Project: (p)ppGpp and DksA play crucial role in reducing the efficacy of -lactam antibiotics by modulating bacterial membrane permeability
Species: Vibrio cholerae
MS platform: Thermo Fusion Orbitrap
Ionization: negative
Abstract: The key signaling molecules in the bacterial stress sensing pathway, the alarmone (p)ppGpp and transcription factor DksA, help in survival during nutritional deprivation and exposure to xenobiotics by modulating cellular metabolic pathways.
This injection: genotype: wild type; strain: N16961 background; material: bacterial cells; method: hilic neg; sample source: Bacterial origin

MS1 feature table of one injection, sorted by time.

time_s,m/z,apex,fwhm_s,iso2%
1117,111.0450,5.5e3,242,-
1117,144.0664,5.0e3,162,-
1118,155.0713,6.6e3,142,-
1120,145.0869,1.3e4,642,-
1120,468.8678,5.6e3,85,-
1124,116.9723,4.8e4,16,-
1124,157.0869,4.1e4,193,-
1124,264.9610,1.4e4,337,-
1124,330.8982,6.4e3,117,-
1126,98.9667,4.8e4,20,-
1126,98.0246,4.4e4,27,-
1126,272.9135,5.1e3,80,-
1127,127.0011,3.4e4,44,-
1131,83.0249,3.3e4,23,-
1133,98.9667,4.4e4,17,-
1133,103.0399,9.6e3,408,-
1134,117.0556,1.4e4,300,-
1134,227.1654,5.3e3,16,-
1136,129.0555,5.5e4,16,-
1136,143.0712,4.9e4,23,-
1136,254.9680,1.9e4,770,-
1136,291.0275,9.2e3,94,-
1138,116.9723,4.5e4,14,-
1138,386.8649,1.1e4,194,-
1138,662.7673,5.3e3,154,-
1140,105.0192,3.1e4,46,-
1141,158.0821,5.8e3,117,-
1143,115.0399,5.4e4,136,-
1143,352.9451,1.0e4,288,-
1143,312.9269,5.0e3,89,-
1145,83.0249,3.4e4,7,-
1145,87.0086,2.0e4,538,-
1145,223.0824,6.3e3,108,-
1147,129.0556,4.9e4,67,-
1147,378.8647,5.4e3,139,-
1147,167.0713,5.3e3,25,-
1148,157.0515,5.5e3,32,-
1150,129.0191,6.6e3,90,-
1150,128.9594,5.9e3,53,-
1152,172.9578,3.5e4,32,-
1152,492.8368,6.8e3,69,-
1152,295.2029,5.2e3,55,-
1154,136.9910,7.2e3,168,-
1154,228.0083,5.7e3,80,-
1155,98.0246,4.6e4,27,-
1155,178.8404,9.8e3,41,-
1157,83.0249,4.7e4,14,-
1157,215.0328,5.3e3,83,-
1159,124.0402,1.4e4,449,-
1159,127.0147,9.7e3,451,-
1159,232.9791,7.5e3,186,-
1159,184.9943,5.6e3,249,-
1159,139.0147,5.1e3,25,-
1161,143.0712,4.3e4,81,-
1161,160.9113,3.1e4,57,-
1161,158.9117,3.0e4,69,-
1161,114.0195,2.0e4,451,-
1161,167.8775,2.0e4,196,-
1161,169.8771,1.9e4,152,-
1161,167.9832,1.5e4,497,-
1161,148.0614,8.3e3,131,-
1161,484.8420,5.2e3,50,-
1163,84.0089,2.4e4,34,-
1163,113.0355,1.7e4,39,-
1163,295.2280,7.3e3,16,-
1164,309.1747,1.6e4,7,-
1164,168.9805,1.2e4,135,-
1164,110.0246,9.7e3,89,-
1164,353.2007,8.6e3,11,-
1164,229.0018,8.3e3,98,-
1164,421.2268,7.8e3,9,-
1164,141.0304,6.2e3,32,-
1164,157.0516,5.6e3,19,-
1164,156.0665,5.1e3,57,-
1166,293.1795,3.9e4,7,-
1166,297.2437,1.9e4,18,-
1166,409.1458,1.7e4,9,-
1166,129.0304,8.3e3,43,-
1166,385.1015,7.9e3,7,-
1166,399.1171,7.7e3,7,-
1166,460.9152,7.0e3,147,-
1166,309.1533,5.3e3,7,-
1166,173.0818,5.3e3,25,-
1168,241.2174,3.5e4,11,-
1168,269.2124,2.3e4,214,-
1168,423.1616,1.8e4,9,-
1168,267.2331,1.7e4,9,-
1168,100.0038,1.4e4,300,-
1168,271.2281,1.1e4,20,-
1168,299.2594,1.0e4,12,-
1168,123.0198,7.6e3,41,-
1168,171.8742,7.1e3,78,-
1170,269.2488,4.7e4,11,-
1170,224.1657,2.5e4,81,-
1170,137.0355,1.5e4,152,-
1170,86.0246,1.3e4,34,-
1170,96.0089,1.0e4,522,-
1170,321.2107,6.4e3,9,-
1170,164.0464,5.9e3,32,-
1170,169.0618,5.2e3,48,-
